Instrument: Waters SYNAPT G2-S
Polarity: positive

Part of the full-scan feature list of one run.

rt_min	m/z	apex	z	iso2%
1.77	317.084	5.7e2	-	-
1.77	350.030	5.6e2	-	-
1.77	431.916	5.2e2	-	-
1.79	249.990	2.4e3	-	-
1.79	316.058	9.7e2	-	-
1.79	423.057	9.7e2	-	-
1.79	385.066	9.4e2	-	-
1.79	278.997	8.9e2	-	-
1.79	403.031	8.2e2	-	-
1.79	299.968	7.2e2	-	-
1.79	272.057	7.1e2	-	-
1.79	391.932	5.0e2	-	-
1.81	257.059	1.4e3	-	-
1.81	300.086	1.4e3	-	-
1.81	355.032	1.0e3	-	-
1.81	311.964	1.0e3	-	-
1.81	384.063	9.8e2	-	-
1.81	438.133	9.8e2	-	-
1.81	351.072	9.4e2	-	-
1.81	272.054	8.8e2	-	-
1.81	271.029	8.8e2	-	-
1.81	260.033	7.9e2	-	-
1.81	247.037	6.9e2	-	-
1.81	419.113	6.2e2	-	-
1.81	204.002	6.2e2	-	-
1.81	256.889	6.1e2	-	-
1.81	377.016	5.9e2	-	-
1.81	302.069	5.2e2	-	-
1.81	365.055	4.9e2	-	-
1.81	201.035	4.3e2	-	-
1.83	368.982	4.2e3	1	-
1.83	279.039	3.1e3	-	-
1.83	284.945	1.2e3	-	-
1.83	422.906	8.2e2	-	-
1.83	265.962	8.2e2	-	-
1.83	234.053	8.1e2	-	-
1.83	173.961	7.4e2	-	-
1.83	301.955	6.8e2	-	-
1.83	387.065	6.5e2	-	-
1.83	250.881	6.1e2	-	-
1.83	321.035	6.0e2	-	-
1.84	265.000	4.0e3	-	-
1.84	245.056	2.2e3	-	-
1.84	295.011	1.3e3	-	-
1.84	400.929	7.7e2	-	-
1.84	375.946	6.8e2	-	-
1.84	318.897	5.5e2	-	-
1.84	271.077	4.8e2	-	-
1.86	226.963	2.0e3	-	-
1.86	204.980	1.3e3	-	-
1.86	345.026	1.0e3	-	-
1.86	278.992	8.8e2	-	-
1.86	423.062	8.5e2	-	-
1.86	281.056	8.2e2	-	-
1.86	369.949	8.1e2	-	-
1.86	248.987	7.0e2	-	-
1.86	375.057	6.8e2	-	-
1.86	240.977	6.6e2	-	-
1.86	333.116	5.9e2	-	-
1.86	301.001	4.8e2	-	-
1.88	421.057	5.3e3	-	-
1.88	307.061	2.9e3	-	-
1.88	286.086	9.6e2	-	-
1.88	217.029	7.3e2	-	-
1.88	318.038	6.1e2	-	-
1.88	259.041	5.3e2	-	-
1.89	375.036	6.1e3	1	33
1.89	140.024	1.6e3	-	-
1.89	423.056	9.6e2	-	-
1.89	219.018	8.9e2	-	-
1.89	211.008	5.9e2	-	-
1.89	262.001	5.6e2	-	-
1.89	317.014	5.6e2	-	-
1.89	265.050	5.3e2	-	-
1.89	245.066	5.1e2	-	-
1.89	299.972	4.8e2	-	-
1.89	295.099	4.5e2	-	-
1.89	290.009	4.1e2	-	-
1.91	325.071	5.0e3	1	-
1.91	272.008	4.8e3	-	-
1.91	233.051	3.4e3	-	-
1.91	339.059	3.0e3	-	-
1.91	249.028	2.4e3	-	-
1.91	379.034	1.2e3	-	-
1.91	337.082	1.2e3	-	-
1.91	228.084	1.1e3	-	-
1.91	229.018	1.1e3	-	-
1.91	224.924	9.4e2	-	-
1.91	231.044	7.6e2	-	-
1.91	301.981	7.6e2	-	-
1.91	203.971	6.7e2	-	-
1.91	256.973	6.3e2	-	-
1.91	335.127	5.8e2	-	-
1.91	266.003	5.7e2	-	-
1.91	161.530	5.6e2	-	-
1.91	269.061	5.0e2	-	-
1.91	235.999	4.9e2	-	-
1.91	556.973	4.8e2	-	-
1.91	152.013	4.7e2	-	-
1.91	205.054	4.5e2	-	-
1.93	250.985	1.7e3	-	-
1.93	277.062	1.4e3	-	-
1.93	263.061	1.1e3	-	-
1.93	112.028	8.9e2	-	-
1.93	277.001	8.3e2	-	-
1.93	292.150	7.8e2	-	-
1.93	259.997	6.8e2	-	-
1.93	335.104	4.8e2	-	-
1.93	198.968	4.0e2	-	-
1.95	273.004	4.2e3	1	-
1.95	384.959	3.8e3	-	-
1.95	247.042	1.6e3	-	-
1.95	242.935	1.5e3	-	-
1.95	278.995	1.3e3	-	-
1.95	288.025	7.0e2	-	-
1.95	370.974	7.0e2	-	-
1.95	390.953	6.9e2	-	-
1.95	520.878	6.4e2	-	-
1.95	504.904	4.5e2	-	-
1.96	265.075	1.7e3	-	-
1.96	236.925	1.6e3	-	-
1.96	235.039	1.5e3	-	-
1.96	363.045	1.4e3	-	-
1.96	214.057	9.7e2	-	-
1.96	176.045	9.4e2	-	-
1.96	170.536	8.0e2	-	-
1.96	194.964	7.5e2	-	-
1.96	361.068	6.3e2	-	-
1.98	309.049	2.7e3	-	-
1.98	186.969	2.5e3	-	-
1.98	304.957	1.4e3	-	-
1.98	245.982	1.3e3	-	-
1.98	245.051	1.1e3	-	-
1.98	191.041	1.1e3	-	-
1.98	240.995	1.0e3	-	-
1.98	323.083	9.8e2	-	-
1.98	338.041	7.2e2	-	-
1.98	211.917	6.4e2	-	-
1.98	216.101	6.0e2	-	-
1.98	157.068	5.0e2	-	-
2.00	180.975	5.3e3	-	-
2.00	189.007	3.3e3	-	-
2.00	189.034	1.9e3	-	-
2.00	196.953	1.9e3	-	-
2.00	210.986	1.8e3	-	-
2.00	174.969	1.8e3	-	-
2.00	317.031	1.5e3	-	-
2.00	422.059	1.4e3	-	-
2.00	345.031	1.1e3	-	-
2.00	220.919	9.7e2	-	-
2.00	369.988	9.0e2	-	-
2.00	267.001	7.5e2	-	-
2.00	327.016	6.8e2	-	-
2.00	101.008	6.6e2	-	-
2.00	343.066	6.3e2	-	-
2.00	406.928	5.1e2	-	-
2.01	212.925	3.7e3	-	-
2.01	219.035	3.5e3	-	-
2.01	155.019	1.9e3	-	-
2.01	281.051	1.5e3	-	-
2.01	214.055	9.7e2	-	-
2.01	246.005	8.6e2	-	-
2.01	253.005	6.1e2	-	-
2.01	199.019	5.9e2	-	-
2.01	214.094	5.6e2	-	-
2.03	158.997	1.8e3	-	-
2.03	152.023	1.6e3	-	-
2.03	196.982	1.1e3	-	-
2.03	211.004	8.2e2	-	-
2.03	257.064	7.4e2	-	-
2.03	182.965	7.3e2	-	-
2.03	203.967	5.8e2	-	-
2.03	228.006	5.7e2	-	-
2.03	152.986	5.6e2	-	-
2.03	136.063	4.2e2	-	-
2.06	131.018	2.1e3	-	-
2.06	155.019	2.0e3	-	-
2.06	240.956	1.5e3	-	-
2.06	227.046	1.2e3	-	-
2.06	242.953	1.1e3	-	-
2.06	155.089	9.6e2	-	-
2.06	137.019	8.9e2	-	-
2.06	419.079	8.5e2	-	-
2.06	208.996	7.9e2	-	-
2.06	301.071	7.5e2	-	-
2.06	278.005	6.6e2	-	-
2.06	162.045	6.5e2	-	-
2.06	306.953	5.8e2	-	-
2.06	145.017	5.7e2	-	-
2.06	317.048	5.6e2	-	-
2.06	213.034	4.6e2	-	-
2.08	233.099	4.6e3	-	-
2.08	169.045	3.9e3	-	-
2.08	287.073	3.6e3	1	-
2.08	143.019	2.6e3	-	-
2.08	110.976	2.4e3	-	-
2.08	170.997	1.8e3	-	-
2.08	249.055	1.8e3	-	-
2.08	160.039	1.4e3	-	-
2.08	221.034	1.3e3	-	-
